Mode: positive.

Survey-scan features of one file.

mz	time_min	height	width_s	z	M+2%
561.203	3.26	2.9e2	4	1	-
359.210	3.30	1.1e2	3	1	-
231.164	3.35	2.8e2	3	-	-
611.119	3.50	1.6e2	3	1	-
438.162	3.58	2.5e2	3	-	-
295.119	3.59	9.0e1	2	-	-
582.113	3.60	2.8e3	3	1	7
1161.190	3.60	3.3e2	3	-	-
563.100	3.60	1.7e2	2	1	-
613.089	3.60	1.1e2	4	-	-
1215.100	3.60	9.9e1	3	-	-
580.101	3.61	1.8e2	4	-	-
608.061	3.61	9.6e1	3	1	-
579.098	3.61	9.3e1	3	-	-
438.166	3.64	2.6e2	2	-	-
449.086	3.67	1.1e2	3	-	-
467.092	3.67	9.4e1	4	-	-
401.135	3.70	1.0e2	4	-	-
743.145	3.71	1.0e2	3	-	-
595.124	3.77	2.2e2	3	1	-
265.144	3.79	1.1e2	3	-	-
582.112	3.80	4.7e3	4	1	-
1741.270	3.80	4.2e2	2	1	41
1161.192	3.80	4.1e2	3	1	-
563.100	3.80	3.2e2	5	1	-
1214.101	3.80	1.3e2	6	-	-
580.102	3.81	2.6e2	7	-	-
579.092	3.81	2.0e2	4	-	-
613.100	3.81	2.0e2	7	1	-
408.159	3.85	2.3e2	3	-	-
634.010	3.85	9.2e1	5	-	-
245.181	3.86	1.6e2	4	-	-
1145.201	3.87	1.8e2	2	-	-
566.119	3.89	2.5e3	3	1	-
547.107	3.89	2.1e2	3	-	-
612.123	3.92	4.9e3	4	1	8
449.083	3.92	4.0e2	3	-	-
1222.212	3.92	1.9e2	3	-	-
664.026	3.92	1.7e2	4	-	-
643.106	3.92	1.6e2	4	1	-
1275.114	3.92	1.4e2	3	-	-
612.690	3.92	1.4e2	3	-	-
610.111	3.93	2.7e2	3	-	-
665.030	3.93	1.7e2	4	1	-
609.101	3.93	1.6e2	2	-	-
615.118	3.93	1.2e2	3	-	-
727.157	3.97	2.2e2	3	1	-
422.134	3.97	9.0e1	3	-	-
595.123	4.00	3.2e2	3	-	-
337.040	4.01	2.4e2	4	1	-
209.149	4.03	1.2e2	3	-	-
652.763	4.03	1.8e2	3	-	-
566.117	4.05	4.5e3	4	1	8
1183.116	4.05	1.4e2	2	-	-
547.107	4.06	4.6e2	4	1	9
1129.206	4.06	3.8e2	2	1	-
1693.287	4.06	3.7e2	2	1	-
245.179	4.06	2.4e2	2	1	-
567.628	4.06	1.0e2	3	-	-
956.048	4.07	1.1e2	4	1	-
1294.075	4.08	9.7e1	3	1	-
340.054	4.08	1.1e3	3	-	-
341.064	4.08	2.8e2	3	-	-
1068.025	4.08	1.4e2	3	1	-
677.083	4.08	1.1e2	3	-	-
729.989	4.09	2.3e2	3	1	24
727.155	4.09	1.2e2	5	-	-
611.110	4.10	2.4e2	5	-	-
450.083	4.12	9.2e2	3	-	-
448.074	4.12	1.4e2	3	-	-
773.133	4.14	1.6e2	3	-	-
565.093	4.16	6.1e3	2	-	-
566.118	4.16	3.1e3	4	1	6
547.107	4.16	3.2e2	4	1	8
1129.200	4.16	1.3e2	4	-	-
587.097	4.16	9.4e1	5	-	-
610.222	4.16	8.9e1	3	-	-
596.128	4.29	4.2e3	3	1	9
433.088	4.29	4.5e2	4	-	-
648.032	4.29	2.0e2	4	-	-
649.038	4.29	1.6e2	4	1	29
1242.120	4.29	1.5e2	3	1	-
617.106	4.29	1.3e2	4	-	-
596.675	4.30	1.2e2	3	-	-
480.192	4.35	7.9e2	4	1	9
158.963	4.35	8.7e1	19	-	-
811.048	4.38	8.6e1	2	-	-
758.142	4.39	4.1e3	3	1	8
179.069	4.39	1.2e2	3	1	-
756.143	4.39	1.0e2	2	-	-
755.125	4.39	8.8e1	2	-	-
787.141	4.41	7.9e3	3	1	13
626.137	4.41	4.3e3	3	1	8
819.131	4.41	9.5e1	4	-	-
482.207	4.42	7.8e2	3	1	-
678.041	4.42	1.4e2	3	-	-
1411.245	4.42	9.8e1	2	-	-
463.092	4.43	2.6e2	4	-	-
679.039	4.43	1.2e2	3	-	-
535.109	4.45	5.9e2	3	1	-
480.192	4.47	7.1e2	3	1	-
481.191	4.47	2.4e2	5	-	-
579.132	4.47	9.5e1	4	1	-
482.208	4.50	5.3e2	3	-	-
771.153	4.50	8.9e1	2	-	-
801.163	4.51	1.3e2	3	-	-
683.094	4.52	1.5e3	3	1	9
279.160	4.55	1.2e2	4	-	-
433.087	4.56	7.6e2	3	1	8
757.137	4.58	2.3e2	5	1	-
787.148	4.59	2.1e2	4	1	-
347.152	4.62	1.5e2	3	1	-
339.053	4.64	6.2e2	2	-	-
503.157	4.65	1.1e3	3	1	7
311.115	4.65	3.1e2	3	-	-
341.121	4.65	2.5e2	3	1	-
323.113	4.65	2.3e2	3	-	-
538.199	4.65	2.0e2	4	-	-
669.116	4.65	1.7e2	3	-	-
520.162	4.65	1.3e2	4	-	-
543.150	4.65	1.0e2	3	-	-
358.122	4.65	9.1e1	3	-	-
757.138	4.66	7.1e2	4	1	15
787.145	4.68	2.5e2	3	-	-
147.045	4.68	1.3e2	4	-	-
331.139	4.69	1.9e2	3	-	-
463.094	4.72	5.5e2	3	1	5
449.081	4.74	5.5e2	3	1	-
339.057	4.74	3.3e2	3	-	-
655.142	4.74	1.1e2	4	-	-
479.089	4.77	1.9e2	3	1	-
321.051	4.78	1.5e2	4	-	-
577.112	4.81	9.1e1	13	-	-
207.063	4.82	9.4e1	4	-	-
802.165	4.85	4.2e3	3	1	9
741.142	4.86	6.2e3	3	1	11
493.100	4.86	1.1e3	3	1	8
331.064	4.86	1.1e3	4	1	-
177.053	4.86	9.3e1	5	-	-
771.130	4.87	1.1e4	2	-	-
772.155	4.87	5.3e3	4	1	8
824.066	4.87	1.0e2	3	-	-
825.064	4.88	1.2e2	5	-	-
793.133	4.88	1.1e2	4	-	-
385.107	4.90	1.7e2	3	1	-
347.060	4.91	2.2e2	3	-	-
509.097	4.91	1.3e2	3	-	-
655.142	4.92	7.5e2	4	1	9
516.126	4.95	1.3e2	3	-	-
207.064	4.95	9.5e1	4	-	-
677.154	4.95	8.7e1	3	-	-
567.135	4.96	9.6e1	3	-	-
671.137	5.00	1.3e2	5	1	-
595.122	5.01	1.0e2	5	-	-
569.274	5.02	1.0e2	3	2	-
639.143	5.03	2.5e3	3	1	9
655.140	5.05	1.3e2	3	-	-
609.139	5.06	1.8e2	3	1	-
509.101	5.08	1.1e2	3	-	-
577.115	5.09	8.9e2	4	1	7
347.060	5.09	1.3e2	3	-	-
447.160	5.11	1.7e2	3	-	-
625.132	5.12	8.0e2	4	1	-
741.145	5.12	9.1e2	3	1	-
569.148	5.13	1.3e2	3	-	-
787.152	5.13	1.1e2	3	-	-
317.019	5.13	1.1e2	5	-	-
801.159	5.15	2.9e2	4	1	-
772.155	5.16	3.1e2	3	1	-
771.153	5.17	7.9e2	4	1	15
639.144	5.18	1.3e2	4	-	-
799.105	5.18	1.0e2	4	-	-
503.155	5.20	1.0e2	3	-	-
354.076	5.23	1.4e2	7	-	-
209.149	5.23	1.0e2	4	-	-
353.068	5.23	7.9e2	3	1	-
859.122	5.25	1.1e3	3	1	15
331.065	5.29	1.5e2	4	-	-
1039.079	5.29	1.1e2	4	-	-
493.081	5.29	4.7e3	3	-	-
985.179	5.29	2.5e3	3	1	17
494.095	5.29	2.4e3	3	-	-
495.110	5.29	7.7e2	4	-	-
496.105	5.29	1.5e2	5	1	-
492.094	5.29	1.5e2	5	-	-
1038.089	5.29	1.2e2	5	-	-
829.117	5.31	1.4e2	6	1	20
463.097	5.33	6.1e2	4	1	-
214.175	5.33	2.7e2	3	1	-
845.145	5.34	1.2e2	3	-	-
659.151	5.46	1.3e2	4	1	-
719.168	5.47	1.3e2	4	-	-
831.165	5.51	8.5e2	3	1	13
493.100	5.51	9.7e2	4	1	8
331.068	5.51	1.3e2	3	-	-
745.144	5.52	1.2e2	3	-	-
689.155	5.53	1.1e3	4	1	12
719.163	5.53	1.1e3	3	1	-
515.117	5.53	3.5e2	4	1	-
754.199	5.53	1.6e2	3	1	-
659.150	5.64	2.3e2	4	-	-
801.162	5.67	5.0e2	3	1	-
803.182	5.67	1.0e2	3	-	-
567.134	5.69	1.4e2	4	-	-
689.155	5.72	1.3e3	4	1	12
771.151	5.74	1.0e2	4	-	-
411.014	5.78	4.5e2	4	1	10
579.097	5.81	2.4e2	3	-	-
557.130	5.83	4.0e2	2	1	9
699.140	6.05	3.1e2	5	1	14
700.138	6.05	1.0e2	5	1	-
659.151	6.07	9.4e1	5	-	-
689.157	6.12	2.6e2	7	1	-
158.962	6.27	1.2e2	87	-	-
689.160	6.28	1.5e2	5	1	12
430.106	6.33	1.0e2	3	-	-
796.202	6.40	4.1e2	5	1	17
761.169	6.41	1.7e3	5	1	14
557.127	6.41	7.7e2	5	1	-
801.159	6.41	2.9e2	5	1	23
873.108	6.42	1.2e2	5	1	-
158.962	6.48	1.3e2	31	-	-
158.962	7.00	1.2e2	28	-	-
599.260	7.01	9.7e1	7	-	-
331.062	7.08	9.3e2	6	-	-
332.070	7.09	2.1e2	6	-	-
527.120	7.12	4.2e2	6	1	8
276.195	7.15	1.9e2	7	-	-
364.117	7.15	1.8e2	7	1	-
713.323	7.15	1.8e2	6	-	-
681.364	7.15	1.2e2	6	1	-
293.198	7.16	5.1e2	6	-	-
383.131	7.16	1.1e2	7	1	72
351.195	7.17	5.6e2	7	-	-
710.315	7.17	4.8e2	6	1	24
195.134	7.17	2.3e2	6	-	-
275.187	7.18	7.6e2	7	-	-
352.206	7.18	1.4e2	5	-	-
149.133	7.18	8.8e1	6	-	-
294.202	7.19	1.3e2	6	-	-
527.119	7.30	2.8e2	7	1	-
158.962	7.31	1.3e2	22	-	-
296.222	7.57	1.2e2	4	-	-
366.134	7.57	9.0e1	8	-	-
385.151	7.58	1.3e2	7	-	-
307.075	7.58	1.2e2	8	-	-
354.218	7.59	1.4e2	7	-	-
266.051	7.59	9.4e1	8	-	-
195.133	7.59	3.2e2	8	1	-
719.346	7.59	1.0e2	8	-	-
685.397	7.60	1.3e2	6	1	-
149.134	7.61	1.3e2	8	1	-
714.347	7.62	5.7e2	6	1	27
353.211	7.62	5.6e2	8	-	-
295.214	7.62	5.3e2	7	1	-
277.206	7.62	3.6e2	7	-	-
717.355	7.62	2.3e2	7	1	-
387.153	7.62	8.9e1	4	-	-
213.142	7.63	8.6e1	4	-	-
598.273	7.64	2.6e2	3	-	-
599.284	7.65	1.5e2	4	-	-
485.215	7.69	1.1e2	6	-	-
197.151	7.70	1.8e2	4	-	-
269.075	7.70	1.5e2	7	-	-
161.130	7.70	4.1e2	7	-	-
180.146	7.70	1.1e2	6	-	-
179.137	7.71	5.4e2	6	-	-
482.202	7.72	4.5e2	6	-	-
483.208	7.72	2.5e2	6	1	-
238.059	7.72	1.4e2	7	-	-
453.253	7.72	1.3e2	5	-	-
279.083	7.73	1.2e2	9	-	-
567.278	7.96	2.3e2	9	1	11
549.268	7.97	5.0e2	9	1	8
638.195	7.97	1.5e2	7	1	-
301.240	7.97	1.4e2	8	1	-
607.267	7.97	1.1e2	9	-	-
158.963	8.29	1.3e2	157	-	-
409.141	9.10	2.8e2	10	1	-
404.186	9.10	2.1e2	8	1	-
795.272	9.10	1.2e2	8	-	-
105.075	9.11	1.9e2	9	-	-
474.222	9.11	1.4e2	8	1	-
267.116	9.11	1.0e2	8	1	-
121.069	9.12	1.1e2	9	1	-
466.196	9.12	8.7e1	7	-	-
387.156	9.12	1.2e3	10	-	-
432.214	9.12	3.0e2	12	1	-
790.322	9.12	1.2e2	9	-	-
418.201	9.13	1.7e2	11	-	-
388.164	9.14	3.9e2	10	-	-
460.243	10.05	9.3e1	9	1	-
337.221	10.22	1.4e2	14	-	-
497.277	10.30	9.1e1	9	-	-
694.352	10.33	1.1e2	9	-	-
353.252	10.33	2.4e2	8	1	-
699.305	10.34	1.8e2	9	1	-
381.242	10.34	1.4e2	10	1	-
404.312	10.35	9.9e1	7	1	-
381.245	10.42	1.1e2	4	-	-
476.249	10.44	1.7e2	10	1	-
518.290	10.48	6.4e2	9	1	-
520.240	10.53	9.7e1	4	-	-
730.232	10.58	2.6e2	9	-	-
705.279	10.58	1.4e2	8	1	-
367.128	10.58	1.1e2	10	2	-
699.303	10.59	9.9e2	9	1	18
353.250	10.59	8.7e2	9	1	-
261.215	10.59	1.7e2	5	1	-
694.350	10.60	5.0e2	9	1	12
515.286	10.60	9.9e1	9	-	-
497.281	10.60	9.3e1	9	-	-
731.235	10.60	1.5e2	9	-	-
335.245	10.64	1.4e2	10	-	-
476.247	10.67	8.7e2	9	1	7
518.286	10.71	2.1e3	9	1	-
540.274	10.71	8.7e1	8	-	-
492.240	10.76	9.7e1	7	-	-
492.246	10.78	8.9e1	4	-	-
277.204	10.96	4.9e2	10	-	-
577.237	11.00	1.4e2	10	1	-
505.225	11.12	9.8e1	6	-	-
333.227	11.14	3.1e2	10	-	-
478.263	11.20	7.1e2	9	1	-
520.302	11.25	1.8e3	9	1	-
579.245	11.31	2.0e2	9	1	-
353.252	11.33	2.6e2	9	-	-
497.280	11.36	8.9e1	9	-	-
537.268	11.42	2.5e2	9	1	-
488.218	11.42	2.0e2	10	-	-
701.319	11.42	1.2e2	8	-	-
460.252	11.45	1.1e2	4	1	-
478.256	11.46	2.7e3	9	1	7
982.461	11.46	3.5e2	7	1	36
527.204	11.46	2.0e2	7	-	-
505.225	11.46	1.5e2	10	-	-
460.256	11.46	1.2e2	8	1	-
334.233	11.46	1.1e2	3	-	-
955.500	11.46	1.1e2	7	-	-
469.207	11.48	3.9e2	10	1	-
1009.416	11.48	1.2e2	6	1	-
259.199	11.48	9.7e1	8	-	-
487.214	11.48	7.0e2	10	-	-
333.227	11.48	3.9e2	11	-	-
335.242	11.49	2.2e2	12	-	-
997.532	11.49	1.5e2	5	1	-
997.546	11.50	1.6e2	7	1	-
452.217	11.50	1.2e2	9	-	-
521.303	11.51	2.1e3	9	1	-
542.284	11.51	2.1e2	7	-	-
1039.583	11.51	1.9e2	6	1	-
1024.503	11.51	1.5e2	4	1	-
520.292	11.52	4.6e3	8	-	-
1056.542	11.54	2.7e2	6	1	-
992.520	11.55	1.2e2	4	1	21
580.250	11.58	1.0e2	9	-	-
1051.528	11.59	4.8e2	6	1	26
538.270	11.59	2.9e2	9	-	-
261.213	11.59	2.4e2	9	-	-
539.257	11.59	9.3e1	5	-	-
353.248	11.59	1.1e3	9	1	-
532.313	11.59	2.8e2	9	1	-
497.279	11.59	1.5e2	8	-	-
579.243	11.60	3.3e2	10	1	-
546.322	11.60	1.9e2	5	1	-
537.267	11.61	8.4e2	9	-	-
539.269	11.62	1.0e2	3	-	-
560.343	11.63	1.6e2	7	1	-
543.238	11.64	1.0e2	3	-	-
337.260	11.69	1.1e2	11	-	-
523.251	11.74	1.6e2	10	-	-
279.222	11.75	2.5e2	9	1	-
522.247	11.76	5.2e2	9	-	-
454.269	11.79	1.0e2	9	1	-
496.309	11.84	3.5e2	9	1	-
471.220	11.88	8.8e1	8	-	-
489.232	11.90	2.0e2	10	1	-
335.244	11.92	2.1e2	11	-	-
455.267	12.10	2.0e2	8	-	-
454.264	12.11	8.0e2	9	1	-
496.302	12.16	2.2e3	9	1	7
579.253	12.17	2.7e2	10	-	-
597.262	12.19	9.8e1	10	-	-
580.256	12.19	9.1e1	7	-	-
522.322	12.23	3.8e2	6	1	-
522.319	12.52	1.4e3	8	1	8
337.260	12.92	2.3e2	10	1	-
546.286	12.96	1.1e2	7	-	-
693.408	12.99	9.6e1	4	-	-
711.416	13.00	3.8e2	12	1	-
873.447	13.00	3.5e2	10	1	17
335.247	13.00	9.7e1	5	-	-
896.433	13.01	2.9e2	11	-	-
659.316	13.01	1.7e2	8	1	-
588.324	13.01	9.8e1	5	1	-
465.193	13.07	2.4e2	8	2	-
897.431	13.07	1.2e2	10	-	-
895.429	13.08	5.7e2	12	-	-
531.369	13.08	5.6e2	13	1	11
549.378	13.08	3.0e2	12	1	-
